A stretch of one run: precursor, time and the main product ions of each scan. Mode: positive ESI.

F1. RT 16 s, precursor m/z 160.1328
160.131, 999; 101.059, 760; 83.048, 300; 158.117, 245; 84.082, 137
100.077, 130; 98.974, 97; 98.098, 96; 107.975, 89; 60.084, 63
113.033, 55

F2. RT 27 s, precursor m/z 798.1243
160.076, 999; 177.102, 993; 178.105, 150; 161.078, 133; 622.027, 40
130.067, 32; 132.045, 28; 132.080, 21

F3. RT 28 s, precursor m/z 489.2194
223.071, 999; 195.077, 563; 132.066, 196; 294.146, 124; 224.074, 124
322.141, 100; 122.062, 54; 232.144, 52; 129.102, 32; 196.079, 31
244.088, 30; 161.073, 28; 183.112, 25; 130.088, 24; 295.142, 23

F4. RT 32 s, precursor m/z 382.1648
202.038, 999; 184.028, 925; 220.049, 286; 283.097, 169; 156.033, 102
138.023, 65; 84.960, 60; 203.042, 60; 185.031, 55; 174.043, 46
301.108, 38; 192.054, 32; 255.098, 25

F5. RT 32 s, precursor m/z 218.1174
137.059, 999; 122.057, 786; 156.033, 529; 146.063, 375; 138.023, 259
174.044, 232; 128.055, 211; 158.058, 162; 192.055, 159; 132.045, 130
100.075, 121; 119.049, 73; 130.064, 62; 157.074, 62; 175.087, 58
172.005, 49; 190.013, 35; 120.079, 34; 140.068, 31; 131.065, 28
118.083, 27

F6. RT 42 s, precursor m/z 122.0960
103.054, 999; 105.069, 985; 77.039, 633; 79.054, 538; 105.045, 264
95.049, 257; 106.073, 129; 104.057, 95; 78.043, 85; 102.047, 37
80.058, 34; 81.032, 33; 106.046, 22

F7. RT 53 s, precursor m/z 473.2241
223.071, 999; 195.076, 520; 116.070, 130; 224.073, 129; 294.144, 108
196.078, 49; 225.076, 47; 322.134, 36; 276.137, 30; 166.052, 28
157.098, 28; 128.068, 26; 215.139, 25; 161.074, 23

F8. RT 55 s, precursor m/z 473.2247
223.071, 999; 195.077, 420; 294.145, 193; 224.075, 158; 116.070, 103
196.079, 65; 322.136, 64; 268.087, 43; 213.091, 40; 225.075, 39
70.066, 36; 179.078, 34; 232.143, 32; 197.082, 31

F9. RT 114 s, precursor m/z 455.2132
223.071, 999; 195.077, 513; 322.137, 157; 224.072, 152; 196.078, 126
294.143, 99; 232.140, 94; 116.070, 74; 295.147, 67; 260.136, 55
122.061, 50; 179.083, 44

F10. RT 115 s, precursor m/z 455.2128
223.071, 999; 195.077, 567; 116.071, 182; 224.074, 177; 196.080, 100
294.145, 77; 322.138, 58; 232.144, 55; 70.066, 48; 149.072, 34
295.142, 34; 195.046, 30; 120.044, 26; 161.069, 26

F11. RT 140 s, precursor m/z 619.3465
540.006, 999; 477.991, 319; 558.015, 248; 455.988, 195; 475.995, 194
393.970, 191; 415.972, 120; 413.977, 119; 331.953, 90; 395.964, 58
289.944, 56; 541.013, 54; 351.963, 45; 457.984, 41; 387.200, 37
269.937, 36; 290.925, 33; 291.938, 31; 458.278, 31; 352.943, 31
333.951, 28; 247.933, 28; 371.967, 26; 391.978, 25; 204.973, 24
274.936, 24; 478.982, 24; 287.950, 23

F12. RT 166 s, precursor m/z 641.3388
261.123, 999; 235.143, 331; 360.189, 264; 206.117, 241; 234.113, 228
262.127, 200; 127.086, 169; 217.152, 150; 244.096, 148; 72.080, 128
477.269, 113; 157.095, 104; 256.166, 97; 162.057, 97; 216.103, 96
136.075, 79; 361.196, 78; 197.129, 61; 207.122, 59; 236.146, 56
233.130, 55; 107.049, 55; 200.126, 51; 173.089, 48; 243.133, 43
169.098, 39; 205.135, 35; 569.297, 35

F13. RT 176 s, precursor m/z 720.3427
136.075, 999; 500.282, 691; 120.079, 378; 362.134, 374; 501.290, 213
258.145, 178; 217.082, 177; 226.119, 163; 363.137, 156; 380.146, 147
275.171, 145; 189.087, 145; 354.178, 144; 199.073, 139; 509.206, 125
137.078, 114; 699.380, 114; 283.139, 113; 316.128, 97; 257.160, 87
499.227, 85; 129.100, 82; 311.136, 79; 385.216, 75; 223.108, 75
483.258, 71; 628.342, 70; 251.103, 70

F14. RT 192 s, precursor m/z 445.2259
216.138, 999; 184.090, 502; 185.096, 365; 401.236, 252; 217.141, 153
188.107, 143; 201.115, 133; 202.121, 125; 342.163, 120; 402.240, 83
187.092, 34; 445.227, 30; 228.135, 28; 120.077, 24; 186.099, 23
203.123, 23; 131.082, 20

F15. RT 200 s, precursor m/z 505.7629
255.065, 999; 120.080, 329; 256.068, 236; 373.208, 123; 267.147, 56
215.139, 49; 86.097, 49; 199.106, 39; 277.121, 38; 258.148, 37
227.105, 33; 276.156, 29; 474.257, 27; 147.112, 27; 257.070, 26
116.071, 23; 243.136, 22; 121.084, 21

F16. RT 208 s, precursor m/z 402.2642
402.266, 999; 384.247, 145; 120.080, 89; 340.263, 73; 110.069, 72
341.264, 57; 322.258, 53; 385.263, 53; 84.082, 51; 116.070, 51
337.140, 44; 360.031, 43

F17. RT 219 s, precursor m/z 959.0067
430.230, 999; 431.231, 135; 262.119, 134; 313.153, 121; 295.136, 117
375.210, 108; 228.135, 105; 246.145, 93; 543.310, 86; 900.986, 69
247.149, 65; 333.178, 62; 185.092, 60; 871.491, 58; 216.096, 57
758.400, 54; 624.332, 47; 524.277, 46; 688.351, 46; 343.157, 45
415.204, 43; 86.095, 41; 229.117, 41; 287.142, 41; 234.123, 40
580.315, 40; 314.150, 38; 412.216, 38

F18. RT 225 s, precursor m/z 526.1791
503.160, 999; 485.148, 585; 504.165, 375; 486.151, 170; 405.198, 165
387.189, 142; 369.172, 129; 505.157, 109; 423.206, 105; 521.176, 99
487.152, 81; 116.072, 72; 175.119, 57; 393.192, 55; 173.133, 52

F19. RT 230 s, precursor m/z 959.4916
430.231, 999; 431.232, 208; 313.152, 151; 295.142, 132; 246.147, 107
543.313, 103; 229.119, 78; 262.119, 78; 216.097, 75; 412.220, 61
375.203, 60; 228.135, 59; 333.174, 56; 413.203, 50; 758.409, 49
785.382, 39; 234.124, 39; 446.239, 37; 101.071, 34; 86.096, 33
329.183, 32; 833.380, 31; 544.316, 30; 316.154, 30; 314.149, 29
432.231, 28; 871.491, 27; 157.097, 27

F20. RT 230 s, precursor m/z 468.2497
344.173, 999; 345.174, 296; 285.160, 215; 343.163, 134; 248.096, 132
468.253, 99; 286.164, 87; 150.057, 72; 284.157, 72; 130.064, 70
283.145, 50; 156.077, 46; 177.056, 42; 456.299, 41; 175.118, 40
466.290, 39; 319.105, 39; 110.072, 38; 131.087, 36; 173.101, 35
431.179, 35

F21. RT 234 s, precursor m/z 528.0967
277.047, 999; 255.065, 144; 283.042, 138; 274.038, 125; 278.051, 104
329.031, 42; 230.085, 38; 295.059, 29; 248.097, 28; 293.009, 25
311.025, 25; 256.067, 21

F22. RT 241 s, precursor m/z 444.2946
216.138, 999; 401.237, 403; 202.122, 246; 188.107, 213; 444.292, 178
327.138, 167; 217.140, 158; 402.238, 125; 185.100, 118; 342.167, 102
184.092, 88; 233.088, 80; 154.133, 70; 328.144, 50; 85.028, 43
218.151, 43; 216.099, 41; 189.163, 38; 135.116, 37; 294.159, 37
361.278, 37; 326.130, 35; 360.272, 35; 201.117, 34; 235.152, 30
107.085, 30; 359.131, 27; 109.099, 26

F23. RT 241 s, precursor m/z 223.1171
174.091, 999; 202.123, 956; 126.024, 233; 188.106, 207; 220.079, 148
173.082, 115; 127.031, 108; 175.095, 107; 170.075, 106; 125.016, 101
187.098, 100; 203.126, 79; 205.054, 67; 99.014, 60; 185.097, 56
146.095, 52; 159.066, 50; 159.104, 48; 145.086, 46; 160.073, 44
172.074, 43; 152.005, 42; 146.060, 41; 84.960, 36; 155.050, 34
131.074, 31; 130.062, 31; 158.099, 29

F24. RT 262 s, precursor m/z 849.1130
579.061, 999; 271.060, 808; 597.069, 571; 363.040, 453; 580.063, 372
345.027, 318; 464.284, 289; 309.009, 232; 327.019, 208; 598.075, 182
272.063, 117; 599.077, 95; 364.043, 62; 465.281, 55; 581.072, 54
328.025, 49; 565.061, 46; 444.033, 34; 346.030, 29; 444.543, 27
310.009, 21

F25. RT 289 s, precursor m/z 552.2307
413.236, 999; 395.228, 839; 493.193, 747; 511.205, 606; 431.246, 359
414.238, 331; 512.206, 295; 393.209, 255; 411.223, 252; 494.198, 251
396.230, 245; 549.345, 168; 509.185, 122; 432.249, 107; 495.188, 98
429.241, 94; 412.228, 92; 215.178, 90; 201.164, 85; 147.118, 76
529.214, 75; 133.102, 71; 426.324, 66; 159.115, 63; 394.214, 63
528.226, 62; 107.086, 61; 491.176, 60

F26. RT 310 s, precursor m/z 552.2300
493.193, 999; 511.205, 916; 413.237, 890; 395.227, 663; 529.214, 369
494.196, 330; 431.246, 312; 512.207, 189; 414.241, 163; 530.221, 152
396.230, 150; 495.194, 122; 357.277, 116; 513.207, 85; 432.253, 85
201.166, 63; 449.257, 52; 175.148, 47; 149.133, 45; 531.216, 44
358.283, 43; 161.132, 42; 163.148, 41; 121.100, 41; 415.240, 38
254.982, 38; 147.117, 34; 361.062, 30

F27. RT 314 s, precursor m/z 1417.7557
357.279, 999; 358.283, 257; 375.290, 221; 767.582, 80; 376.291, 69
865.548, 62; 339.269, 55; 847.540, 51; 768.590, 43; 749.572, 43
866.553, 31; 473.259, 30; 359.284, 29; 848.540, 22; 750.577, 22

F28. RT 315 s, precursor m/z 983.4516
397.272, 999; 885.487, 620; 886.488, 504; 529.214, 282; 398.274, 225
887.492, 152; 511.205, 130; 517.219, 128; 357.274, 120; 787.527, 73
909.514, 67; 788.516, 60; 530.215, 58; 547.234, 46; 142.936, 45
548.230, 42; 531.233, 39; 888.512, 39; 886.409, 36

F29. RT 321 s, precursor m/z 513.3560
513.356, 999; 465.256, 448; 447.239, 230; 466.264, 115; 429.232, 114
93.070, 70; 430.231, 54; 413.269, 48; 443.211, 47; 445.228, 46
357.282, 43

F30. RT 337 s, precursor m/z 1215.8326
823.540, 999; 824.544, 511; 825.547, 158; 821.523, 75; 822.528, 41
826.549, 32; 827.533, 20

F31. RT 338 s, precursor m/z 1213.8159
819.508, 999; 820.513, 876; 821.517, 318; 435.248, 131; 825.527, 120
822.522, 82; 826.532, 52; 823.510, 48; 1210.790, 42; 837.519, 41
838.522, 40; 429.240, 38; 824.510, 26; 436.252, 25; 1211.786, 24
1209.789, 21

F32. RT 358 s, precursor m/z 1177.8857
357.279, 999; 358.282, 334; 375.289, 237; 785.593, 200; 786.596, 112
339.269, 71; 376.293, 64; 359.285, 42; 767.583, 39; 787.599, 29
393.300, 29; 768.586, 21

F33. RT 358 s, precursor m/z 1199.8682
415.282, 999; 416.286, 259; 807.575, 187; 433.293, 131; 808.578, 99
417.289, 44; 434.296, 35; 809.581, 27; 357.280, 20

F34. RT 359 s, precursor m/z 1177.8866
357.279, 999; 358.282, 474; 375.289, 305; 785.593, 233; 786.596, 129
339.269, 115; 376.293, 83; 359.285, 59; 767.582, 48; 787.599, 34
393.300, 34; 340.272, 28; 768.586, 26

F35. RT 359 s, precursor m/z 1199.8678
415.282, 999; 416.286, 265; 807.575, 185; 433.293, 130; 413.267, 109
808.578, 101; 417.288, 39; 434.296, 35; 414.269, 30; 809.581, 27
357.280, 22

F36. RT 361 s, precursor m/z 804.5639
413.267, 999; 415.282, 445; 414.270, 242; 357.279, 214; 416.285, 79
433.292, 61; 358.283, 55; 355.264, 44; 410.259, 33; 408.311, 33
373.274, 29; 411.265, 29; 356.267, 22; 409.314, 21; 374.278, 20

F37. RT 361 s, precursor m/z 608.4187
357.279, 999; 447.243, 618; 429.233, 415; 410.259, 317; 358.282, 277
410.760, 170; 449.258, 169; 355.265, 163; 431.246, 159; 448.245, 148
411.263, 138; 465.255, 136; 430.235, 109; 401.252, 86; 337.252, 77
411.765, 71; 401.752, 64; 467.266, 58; 247.171, 56; 402.258, 52
450.260, 50; 402.760, 49; 359.287, 48; 413.239, 47; 339.268, 47
373.273, 46; 275.201, 44; 215.179, 40

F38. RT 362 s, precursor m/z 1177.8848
357.279, 999; 358.282, 267; 375.292, 154; 785.591, 107; 373.273, 98
786.594, 61; 359.288, 55; 339.271, 48; 355.263, 43; 767.581, 40
356.268, 33; 321.259, 25; 376.298, 25

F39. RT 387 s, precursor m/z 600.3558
577.342, 999; 595.354, 346; 578.348, 289; 559.330, 210; 596.355, 135
560.335, 95; 579.345, 74; 498.363, 32; 560.288, 20

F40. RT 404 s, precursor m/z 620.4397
540.006, 999; 477.990, 393; 558.017, 347; 393.971, 250; 475.993, 216
455.990, 191; 541.010, 160; 415.973, 143; 413.974, 137; 331.955, 123
351.962, 105; 457.982, 65; 289.942, 63; 125.991, 58; 373.963, 58
290.928, 50; 478.986, 50; 353.956, 45; 291.938, 42; 287.946, 40
329.958, 39; 476.999, 39; 559.022, 36; 395.962, 35; 352.948, 35
309.947, 32; 311.945, 32; 391.975, 32

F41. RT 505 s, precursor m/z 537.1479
355.069, 999; 285.010, 810; 223.063, 535; 299.060, 484; 356.071, 401
266.998, 351; 225.042, 337; 371.102, 228; 73.047, 190; 357.071, 170
281.054, 163; 300.064, 145; 207.033, 134; 301.056, 115; 286.013, 112
282.053, 111; 267.997, 110; 287.013, 97; 268.997, 90; 91.059, 82
283.051, 82; 209.012, 78; 227.039, 70; 224.069, 66; 282.281, 63
363.174, 63; 167.054, 62; 149.048, 62

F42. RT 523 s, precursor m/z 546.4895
546.488, 999; 528.479, 199

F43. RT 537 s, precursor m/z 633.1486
633.150, 999; 357.066, 187; 355.073, 92; 356.069, 82; 361.031, 77
225.058, 65; 223.064, 61; 184.889, 59; 281.048, 56; 299.056, 52
373.098, 51; 300.066, 50; 359.066, 48; 301.062, 39; 266.997, 38

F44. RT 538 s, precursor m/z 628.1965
355.070, 999; 223.064, 469; 356.071, 390; 299.063, 368; 285.011, 269
371.099, 255; 225.044, 192; 359.027, 191; 357.068, 178; 267.000, 154
224.064, 151; 281.048, 135; 372.100, 107; 429.088, 102; 341.017, 97
286.011, 96; 360.028, 89; 167.055, 67; 73.047, 63; 430.090, 63
282.051, 62; 149.044, 62; 297.081, 61; 373.093, 60; 207.033, 57
300.059, 50; 358.068, 46; 268.001, 45

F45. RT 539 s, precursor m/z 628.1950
355.070, 999; 223.064, 475; 356.070, 360; 285.010, 348; 299.063, 310
281.051, 202; 225.044, 192; 357.068, 192; 359.030, 181; 371.100, 164
267.000, 148; 224.064, 110; 300.062, 103; 341.018, 100; 73.047, 97
429.086, 88; 372.101, 85; 286.012, 83; 297.084, 72; 373.093, 72
360.029, 69; 267.998, 46; 282.053, 46; 287.006, 44; 342.019, 44
301.059, 43; 149.046, 37; 167.056, 36

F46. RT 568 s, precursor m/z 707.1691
707.168, 999; 357.068, 100; 355.069, 98; 356.070, 67; 359.029, 51
223.065, 46; 361.022, 43; 299.060, 42; 301.061, 42; 285.010, 38
431.082, 37; 358.069, 35; 343.015, 33; 360.032, 29; 373.097, 29
224.067, 28; 371.100, 25; 225.060, 23; 287.008, 23; 341.023, 22
359.064, 19; 432.084, 17; 283.048, 17; 268.999, 17; 281.052, 16
300.067, 16; 286.011, 16; 430.093, 15

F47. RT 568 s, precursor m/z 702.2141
355.070, 999; 299.062, 359; 356.070, 358; 223.063, 356; 359.028, 355
285.010, 273; 371.101, 220; 341.017, 215; 281.052, 199; 429.088, 188
225.043, 168; 357.066, 163; 430.089, 122; 224.063, 112; 360.028, 106
297.082, 102; 300.063, 94; 301.060, 88; 73.047, 86; 266.999, 86
149.045, 86; 372.098, 77; 361.026, 75; 445.118, 72; 342.020, 67
286.011, 59; 282.051, 56; 207.031, 54

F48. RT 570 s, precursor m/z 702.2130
355.070, 999; 223.064, 460; 359.030, 389; 299.060, 365; 356.072, 341
281.052, 262; 357.067, 261; 285.009, 256; 225.043, 206; 371.099, 203
341.018, 201; 73.047, 181; 429.090, 154; 360.028, 146; 267.001, 140
300.063, 118; 342.016, 98; 149.046, 96; 297.079, 94; 361.028, 93
301.063, 82; 372.103, 82; 207.033, 78; 287.007, 75; 167.055, 74
282.053, 70; 224.065, 68; 286.016, 62

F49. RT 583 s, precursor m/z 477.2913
253.041, 999; 309.106, 649; 365.169, 330; 254.043, 144; 310.113, 136
147.116, 118; 366.170, 114; 184.891, 94; 307.112, 62

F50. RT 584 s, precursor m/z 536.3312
365.167, 999; 309.106, 795; 282.280, 732; 253.042, 498; 499.274, 318
366.172, 249; 310.107, 209; 299.305, 168; 281.294, 144; 421.228, 137
327.112, 103; 355.071, 86; 283.282, 81; 285.012, 79; 356.074, 69
408.788, 68; 223.061, 65; 318.788, 54; 419.230, 54; 256.262, 53
254.044, 48; 383.181, 47; 336.804, 46

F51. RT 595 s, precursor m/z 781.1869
781.188, 999; 357.066, 163; 355.069, 158; 356.068, 138; 299.063, 109
285.009, 69; 300.061, 68; 361.025, 65; 301.061, 64; 431.091, 63
359.030, 61; 371.101, 58; 373.098, 58; 372.103, 55; 429.088, 51
360.030, 49; 224.063, 46; 358.071, 45; 343.014, 44; 223.066, 40
430.097, 36; 282.053, 35; 302.057, 34; 281.050, 34; 447.118, 33
287.006, 30; 149.045, 30; 225.047, 29

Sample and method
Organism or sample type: Acinonyx jubatus
MS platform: maXis
Sample: method: C18 UHPLC, maXis Q-TOF, positive mode; treatment: beef-only diet; extract: 50% methanol; material: feces
Dataset: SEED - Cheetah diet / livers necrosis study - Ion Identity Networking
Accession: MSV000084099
